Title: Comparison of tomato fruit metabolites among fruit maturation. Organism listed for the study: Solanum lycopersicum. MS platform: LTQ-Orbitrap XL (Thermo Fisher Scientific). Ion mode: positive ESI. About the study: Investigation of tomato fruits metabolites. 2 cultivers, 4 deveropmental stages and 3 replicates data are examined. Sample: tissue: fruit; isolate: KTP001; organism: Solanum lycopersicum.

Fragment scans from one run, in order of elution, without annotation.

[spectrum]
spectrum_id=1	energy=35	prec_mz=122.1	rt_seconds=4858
ProductMz,RelativeIntensity
121.9,999

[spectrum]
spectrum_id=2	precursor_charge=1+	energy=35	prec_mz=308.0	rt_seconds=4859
ProductMz,RelativeIntensity
174.9,19
179.4,11
180.1,9
201.9,101
208.0,34
209.0,28
222.8,9
238.0,8
240.1,8
243.9,437
245.0,66
265.9,334
279.9,709
280.9,14
290.1,52
290.8,8
307.9,999

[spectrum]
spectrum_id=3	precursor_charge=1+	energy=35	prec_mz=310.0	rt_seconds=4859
ProductMz,RelativeIntensity
176.8,19
201.9,42
203.9,84
207.9,20
209.0,29
210.1,15
211.1,8
224.9,10
241.9,9
243.9,166
245.0,22
246.0,243
247.1,38
267.8,336
281.9,808
292.0,25
309.9,999

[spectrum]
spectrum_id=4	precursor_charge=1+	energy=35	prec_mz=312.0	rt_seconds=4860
ProductMz,RelativeIntensity
177.0,20
178.9,18
181.8,23
203.9,64
205.9,54
245.9,273
247.0,27
247.9,121
249.0,53
266.1,40
269.9,302
270.9,38
276.3,23
283.9,676
284.9,27
294.1,50
295.2,51
311.9,999

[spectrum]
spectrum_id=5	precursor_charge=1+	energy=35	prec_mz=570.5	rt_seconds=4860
ProductMz,RelativeIntensity
176.9,14
221.1,12
265.2,11
283.2,13
327.2,13
353.2,13
371.1,999
449.5,11
541.5,122
542.4,11
548.7,16
552.6,60
553.2,258
561.4,16

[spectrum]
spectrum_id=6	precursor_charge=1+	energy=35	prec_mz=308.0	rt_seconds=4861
ProductMz,RelativeIntensity
174.9,30
179.6,11
201.9,120
207.9,38
209.0,27
222.8,11
243.9,423
245.0,67
265.8,319
267.0,11
279.9,741
280.9,24
290.0,55
291.0,12
307.9,999

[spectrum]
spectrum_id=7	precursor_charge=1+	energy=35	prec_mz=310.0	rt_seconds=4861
ProductMz,RelativeIntensity
176.8,18
202.0,35
203.8,72
208.0,24
209.0,24
210.2,13
225.0,11
239.9,9
243.9,134
245.0,29
245.9,284
246.9,30
267.8,346
268.9,16
281.9,721
292.0,32
309.9,999

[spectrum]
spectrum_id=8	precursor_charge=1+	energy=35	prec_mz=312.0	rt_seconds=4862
ProductMz,RelativeIntensity
182.0,30
203.9,59
205.9,75
209.1,28
210.1,62
211.1,49
227.2,43
245.9,211
247.0,27
247.9,188
252.1,31
266.1,37
269.8,380
276.1,30
283.9,869
294.2,100
295.1,44
311.9,999

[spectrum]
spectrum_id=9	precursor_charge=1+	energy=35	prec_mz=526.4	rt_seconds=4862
ProductMz,RelativeIntensity
177.1,20
239.0,11
327.1,999
414.2,22
509.1,616

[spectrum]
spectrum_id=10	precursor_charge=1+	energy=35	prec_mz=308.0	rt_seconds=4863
ProductMz,RelativeIntensity
174.9,21
179.9,12
201.9,118
207.9,30
209.0,26
223.1,7
237.8,14
243.9,406
245.0,47
265.8,312
279.9,738
280.9,20
290.2,49
307.9,999

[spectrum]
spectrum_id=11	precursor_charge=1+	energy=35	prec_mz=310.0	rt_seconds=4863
ProductMz,RelativeIntensity
174.8,10
177.0,15
179.9,10
202.0,38
203.9,71
208.0,12
209.0,16
210.1,14
224.6,13
240.0,11
244.0,117
245.3,26
246.0,250
247.0,36
267.8,341
281.9,757
292.1,29
309.9,999

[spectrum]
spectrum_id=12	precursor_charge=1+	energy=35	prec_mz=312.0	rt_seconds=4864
ProductMz,RelativeIntensity
204.0,62
205.8,47
210.0,18
210.7,22
246.0,259
247.2,60
248.0,101
249.0,29
266.2,28
267.2,20
269.8,371
270.8,36
275.9,15
283.8,849
284.8,27
294.0,88
294.6,46
311.9,999

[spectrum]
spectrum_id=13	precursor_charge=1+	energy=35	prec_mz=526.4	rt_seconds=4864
ProductMz,RelativeIntensity
177.1,10
327.1,999
490.9,10
508.9,604

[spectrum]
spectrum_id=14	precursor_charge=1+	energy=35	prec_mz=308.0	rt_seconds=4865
ProductMz,RelativeIntensity
164.1,9
174.9,18
179.9,8
201.9,107
208.0,34
209.0,30
216.0,9
237.9,8
243.9,387
245.0,43
265.9,336
279.9,737
281.0,11
289.4,10
290.1,53
290.9,8
307.9,999

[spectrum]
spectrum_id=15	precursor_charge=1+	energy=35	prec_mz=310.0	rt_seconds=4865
ProductMz,RelativeIntensity
176.9,19
202.0,39
203.9,60
208.0,20
209.0,23
210.0,11
240.0,11
244.0,146
245.1,24
246.0,256
247.0,36
267.9,336
269.0,13
281.9,770
292.0,26
309.9,999

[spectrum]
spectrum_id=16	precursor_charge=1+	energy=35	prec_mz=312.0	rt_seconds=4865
ProductMz,RelativeIntensity
155.9,36
203.9,71
205.8,48
209.6,57
210.9,58
227.1,31
245.4,55
246.0,232
247.0,52
247.9,156
249.1,26
269.9,378
271.0,35
276.2,51
283.9,952
293.9,116
295.1,38
311.8,999

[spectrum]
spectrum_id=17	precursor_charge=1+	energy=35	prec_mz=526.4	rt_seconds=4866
ProductMz,RelativeIntensity
220.8,12
239.1,14
327.1,999
414.2,18
509.0,529

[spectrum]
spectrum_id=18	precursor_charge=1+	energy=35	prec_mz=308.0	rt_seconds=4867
ProductMz,RelativeIntensity
164.1,9
174.9,16
180.0,16
202.0,112
208.1,31
209.0,40
222.8,10
243.9,427
245.0,51
265.8,357
266.9,8
279.8,784
281.0,18
290.0,61
291.0,13
307.9,999

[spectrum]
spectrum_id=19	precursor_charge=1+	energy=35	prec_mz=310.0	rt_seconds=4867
ProductMz,RelativeIntensity
176.9,14
202.0,33
203.8,64
208.0,25
208.9,11
211.0,13
225.0,13
239.7,9
243.9,119
244.9,15
245.9,253
247.0,35
267.8,362
281.8,737
282.9,10
292.2,27
309.9,999

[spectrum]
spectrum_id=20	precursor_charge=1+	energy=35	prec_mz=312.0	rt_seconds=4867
ProductMz,RelativeIntensity
176.8,22
196.0,16
203.9,79
205.9,47
207.9,15
210.0,16
210.9,15
226.8,25
245.9,244
246.9,46
248.0,136
251.9,26
269.8,281
283.9,766
285.0,22
294.0,102
295.0,43
311.9,999

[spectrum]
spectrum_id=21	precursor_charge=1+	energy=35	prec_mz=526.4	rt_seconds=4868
ProductMz,RelativeIntensity
176.9,16
327.1,999
414.1,18
508.4,54
509.0,603

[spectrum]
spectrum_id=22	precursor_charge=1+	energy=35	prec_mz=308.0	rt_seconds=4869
ProductMz,RelativeIntensity
163.8,14
174.9,22
179.9,10
201.9,111
207.9,30
209.1,26
223.0,8
237.9,12
244.0,376
244.9,74
265.9,330
266.9,14
272.1,8
279.9,736
280.9,21
290.2,54
291.0,13
307.9,999

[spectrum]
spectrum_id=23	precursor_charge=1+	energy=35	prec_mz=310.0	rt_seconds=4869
ProductMz,RelativeIntensity
176.9,13
179.8,11
201.9,35
203.9,60
208.0,10
209.0,16
210.0,10
211.0,9
225.0,9
242.0,8
244.0,141
245.1,22
245.9,249
247.0,39
267.8,322
281.9,682
292.1,36
309.9,999

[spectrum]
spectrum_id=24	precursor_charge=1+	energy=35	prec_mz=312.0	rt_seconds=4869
ProductMz,RelativeIntensity
155.9,20
178.5,19
203.7,50
205.9,34
209.9,22
211.0,41
246.0,296
247.2,81
248.0,130
249.1,22
253.2,27
269.9,339
271.0,23
283.9,831
284.9,24
294.1,128
294.9,57
312.0,999

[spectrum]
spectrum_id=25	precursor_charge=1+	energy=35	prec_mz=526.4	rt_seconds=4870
ProductMz,RelativeIntensity
177.0,13
221.0,14
239.0,13
327.1,999
414.1,20
509.0,604

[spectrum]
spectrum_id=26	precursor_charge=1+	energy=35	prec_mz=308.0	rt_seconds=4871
ProductMz,RelativeIntensity
174.9,23
180.0,14
201.8,123
207.9,31
209.0,35
216.0,10
222.8,8
237.9,9
243.9,404
245.0,61
265.9,299
266.9,10
279.9,755
280.8,21
290.1,71
307.9,999

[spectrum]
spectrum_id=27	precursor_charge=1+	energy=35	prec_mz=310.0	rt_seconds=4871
ProductMz,RelativeIntensity
176.9,17
180.0,10
201.9,36
203.9,67
208.0,15
209.0,28
210.1,14
211.0,14
215.9,9
239.8,11
244.0,152
245.3,51
246.0,263
247.1,40
267.9,392
281.9,786
292.2,31
309.9,999

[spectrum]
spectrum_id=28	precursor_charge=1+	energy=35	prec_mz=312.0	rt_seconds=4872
ProductMz,RelativeIntensity
113.9,18
155.9,26
203.9,88
205.9,35
210.0,22
245.9,256
247.2,41
248.1,116
249.0,24
252.1,29
266.0,18
269.9,361
271.4,16
282.2,18
283.9,789
294.0,160
295.1,51
312.0,999

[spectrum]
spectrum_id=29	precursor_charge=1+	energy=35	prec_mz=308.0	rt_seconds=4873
ProductMz,RelativeIntensity
163.9,7
174.8,17
180.1,12
201.9,91
207.9,27
209.0,12
238.0,12
243.9,375
245.0,67
265.9,315
279.9,713
280.9,10
290.0,62
307.9,999

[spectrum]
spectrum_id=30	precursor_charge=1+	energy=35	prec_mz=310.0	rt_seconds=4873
ProductMz,RelativeIntensity
176.8,17
201.9,39
203.8,92
208.1,22
209.0,17
210.0,18
211.1,11
243.9,126
245.3,39
246.0,274
247.0,48
267.9,362
281.9,772
292.1,38
309.9,999
